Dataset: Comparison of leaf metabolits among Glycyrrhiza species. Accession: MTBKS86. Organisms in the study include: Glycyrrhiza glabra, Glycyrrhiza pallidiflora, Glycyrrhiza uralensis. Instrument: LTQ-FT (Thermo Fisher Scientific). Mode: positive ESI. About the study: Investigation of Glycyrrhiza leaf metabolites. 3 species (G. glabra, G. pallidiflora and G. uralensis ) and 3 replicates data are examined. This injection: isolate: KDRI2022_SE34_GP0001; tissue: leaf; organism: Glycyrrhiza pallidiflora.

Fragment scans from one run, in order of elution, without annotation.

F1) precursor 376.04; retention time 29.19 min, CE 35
| m/z | rel. int. |
|---|---|
| 307.97 | 100 |

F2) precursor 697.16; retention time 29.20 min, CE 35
| m/z | rel. int. |
|---|---|
| 287.11 | 100 |
| 329.11 | 4 |
| 431.19 | 4 |
| 449.17 | 35 |
| 535.00 | 10 |
| 679.09 | 3 |

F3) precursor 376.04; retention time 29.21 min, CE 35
| m/z | rel. int. |
|---|---|
| 307.97 | 100 |

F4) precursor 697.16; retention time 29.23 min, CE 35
| m/z | rel. int. |
|---|---|
| 287.08 | 100 |
| 329.20 | 5 |
| 431.11 | 3 |
| 449.16 | 34 |
| 535.01 | 11 |

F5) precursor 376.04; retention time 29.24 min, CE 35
| m/z | rel. int. |
|---|---|
| 307.96 | 100 |

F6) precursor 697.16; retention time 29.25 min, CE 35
| m/z | rel. int. |
|---|---|
| 287.11 | 100 |
| 329.06 | 5 |
| 431.14 | 4 |
| 449.16 | 33 |
| 535.07 | 11 |
| 679.04 | 4 |

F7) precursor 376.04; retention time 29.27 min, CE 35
| m/z | rel. int. |
|---|---|
| 307.97 | 100 |

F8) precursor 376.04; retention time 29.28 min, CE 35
| m/z | rel. int. |
|---|---|
| 307.97 | 100 |

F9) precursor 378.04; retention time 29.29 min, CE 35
| m/z | rel. int. |
|---|---|
| 309.98 | 100 |

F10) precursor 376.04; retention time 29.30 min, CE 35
| m/z | rel. int. |
|---|---|
| 307.98 | 100 |

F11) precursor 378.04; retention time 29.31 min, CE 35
| m/z | rel. int. |
|---|---|
| 309.99 | 100 |

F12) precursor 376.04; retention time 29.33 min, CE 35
| m/z | rel. int. |
|---|---|
| 307.96 | 100 |

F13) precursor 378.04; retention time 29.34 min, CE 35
| m/z | rel. int. |
|---|---|
| 309.96 | 100 |

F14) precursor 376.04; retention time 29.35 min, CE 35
| m/z | rel. int. |
|---|---|
| 307.94 | 100 |

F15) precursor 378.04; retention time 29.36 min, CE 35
| m/z | rel. int. |
|---|---|
| 309.97 | 100 |

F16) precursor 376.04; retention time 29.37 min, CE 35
| m/z | rel. int. |
|---|---|
| 308.00 | 100 |

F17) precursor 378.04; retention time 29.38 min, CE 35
| m/z | rel. int. |
|---|---|
| 309.99 | 100 |

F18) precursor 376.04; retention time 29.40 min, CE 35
| m/z | rel. int. |
|---|---|
| 307.95 | 100 |

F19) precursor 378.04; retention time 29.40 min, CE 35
| m/z | rel. int. |
|---|---|
| 309.97 | 100 |

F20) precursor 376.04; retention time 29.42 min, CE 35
| m/z | rel. int. |
|---|---|
| 307.95 | 100 |

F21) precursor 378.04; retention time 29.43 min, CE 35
| m/z | rel. int. |
|---|---|
| 309.99 | 100 |

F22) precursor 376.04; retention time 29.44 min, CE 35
| m/z | rel. int. |
|---|---|
| 307.97 | 100 |

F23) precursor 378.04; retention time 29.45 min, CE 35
| m/z | rel. int. |
|---|---|
| 310.00 | 100 |

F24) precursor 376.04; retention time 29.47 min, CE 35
| m/z | rel. int. |
|---|---|
| 307.98 | 100 |

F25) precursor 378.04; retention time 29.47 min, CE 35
| m/z | rel. int. |
|---|---|
| 309.94 | 100 |

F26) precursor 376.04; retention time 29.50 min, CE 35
| m/z | rel. int. |
|---|---|
| 307.98 | 100 |

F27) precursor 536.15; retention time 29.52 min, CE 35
| m/z | rel. int. |
|---|---|
| 398.10 | 2 |
| 410.12 | 2 |
| 416.20 | 2 |
| 428.22 | 8 |
| 446.13 | 5 |
| 452.22 | 5 |
| 470.11 | 39 |
| 482.17 | 26 |
| 500.08 | 96 |
| 518.10 | 100 |

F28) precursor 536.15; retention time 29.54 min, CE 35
| m/z | rel. int. |
|---|---|
| 398.14 | 3 |
| 410.13 | 2 |
| 416.17 | 2 |
| 428.17 | 8 |
| 446.20 | 5 |
| 452.12 | 5 |
| 470.08 | 35 |
| 482.11 | 26 |
| 500.15 | 95 |
| 518.07 | 100 |

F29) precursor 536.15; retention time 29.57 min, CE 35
| m/z | rel. int. |
|---|---|
| 398.14 | 2 |
| 428.15 | 8 |
| 446.14 | 6 |
| 452.13 | 5 |
| 470.16 | 36 |
| 482.13 | 25 |
| 500.09 | 96 |
| 518.07 | 100 |

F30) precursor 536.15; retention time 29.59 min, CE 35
| m/z | rel. int. |
|---|---|
| 398.15 | 2 |
| 410.11 | 2 |
| 416.19 | 3 |
| 428.15 | 8 |
| 446.24 | 6 |
| 452.22 | 5 |
| 469.18 | 2 |
| 470.15 | 35 |
| 482.21 | 27 |
| 500.10 | 97 |
| 518.09 | 100 |
